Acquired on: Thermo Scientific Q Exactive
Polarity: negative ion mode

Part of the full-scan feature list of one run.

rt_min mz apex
17.25 143.107 2.6e5
17.25 101.061 2.3e5
17.25 129.055 2.3e5
17.25 146.095 1.3e5
17.26 115.003 1.6e5
17.26 96.999 2.7e5
17.28 143.107 2.8e5
17.28 191.102 1.8e5
17.28 146.966 3.7e5
17.28 96.938 3.0e5
17.28 140.962 2.4e5
17.28 247.990 1.2e5
17.29 227.101 5.3e5
17.29 243.075 2.1e5
17.29 241.086 2.0e5
17.30 265.057 2.9e5
17.30 141.071 2.2e5
17.30 190.937 1.3e5
17.31 76.970 2.5e5
17.31 143.107 2.7e5
17.31 141.069 1.9e5
17.32 140.963 2.2e5
17.34 278.000 4.3e5
17.34 97.001 2.4e5
17.34 141.071 1.8e5
17.34 145.155 1.8e5
17.34 191.106 1.6e5
17.34 320.047 1.4e5
17.35 96.939 2.7e5
17.35 140.963 2.1e5
17.35 145.042 1.9e5
17.38 140.963 2.1e5
17.38 156.998 2.1e5
17.38 145.042 1.9e5
17.38 154.947 2.2e5
17.38 95.980 1.4e5
17.39 96.939 2.7e5
17.42 145.041 1.8e5
17.43 97.000 2.6e5
17.43 145.153 1.8e5
17.45 76.970 2.4e5
17.46 235.953 7.0e5
17.46 313.931 1.7e5
17.48 136.991 1.5e5
17.49 141.070 2.0e5
17.50 191.103 2.3e5
17.51 190.934 2.5e5
17.51 172.958 4.9e5
17.51 146.966 2.4e5
17.51 115.076 2.0e5
17.52 156.005 1.3e5
17.52 96.940 2.1e5
17.52 190.937 2.0e5
17.52 140.964 1.7e5
17.52 145.043 1.2e5
17.54 196.994 2.0e5
17.54 141.070 1.9e5
17.54 145.154 1.4e5
17.55 76.970 2.5e5
17.55 97.000 2.6e5
17.55 191.103 2.5e5
17.58 145.042 1.3e5
17.59 154.947 2.0e5
17.60 140.963 2.0e5
17.62 96.999 2.2e5
17.62 141.069 1.6e5
17.63 92.975 2.1e5
17.65 156.001 2.8e5
17.66 96.939 2.6e5
17.67 190.935 3.2e5
17.67 76.970 2.6e5
17.67 129.055 2.2e5
17.70 141.070 1.8e5
17.71 138.019 5.0e5
17.71 190.933 2.5e5
17.71 140.962 1.4e5
17.71 191.101 1.5e5
17.71 96.999 1.2e5
17.72 87.009 2.7e5
17.72 76.970 2.6e5
17.74 97.000 2.6e5
17.75 127.076 3.0e5
17.76 96.999 2.3e5
17.76 154.947 1.8e5
17.77 191.106 2.3e5
17.77 140.963 1.8e5
17.78 96.939 2.5e5
17.79 191.103 3.5e5
17.79 87.009 2.8e5
17.79 97.000 2.5e5
17.79 143.107 2.4e5
17.81 101.061 2.0e5
17.81 236.953 3.5e5
17.82 96.999 2.0e5
17.82 190.934 3.6e5
17.82 96.939 2.7e5
17.83 85.999 2.5e5
17.83 195.905 1.7e5
17.83 272.883 1.3e5
17.85 191.104 3.6e5
17.85 97.000 2.7e5
17.85 141.070 1.7e5
17.86 85.029 1.9e5
17.87 92.975 2.0e5
17.88 191.106 3.2e5
17.88 97.001 2.3e5
17.88 76.970 2.2e5
17.88 141.071 1.4e5
17.89 154.947 1.8e5
17.90 221.066 2.2e5
17.90 147.030 1.7e5
17.90 190.935 3.6e5
17.90 96.939 2.7e5
17.90 140.963 1.7e5
17.92 154.947 1.7e5
17.94 143.107 2.4e5
17.94 337.040 1.3e5
17.95 196.894 3.0e5
17.95 191.103 3.6e5
17.95 198.983 3.4e5
17.95 254.913 3.3e5
17.95 97.000 2.7e5
17.95 147.030 1.7e5
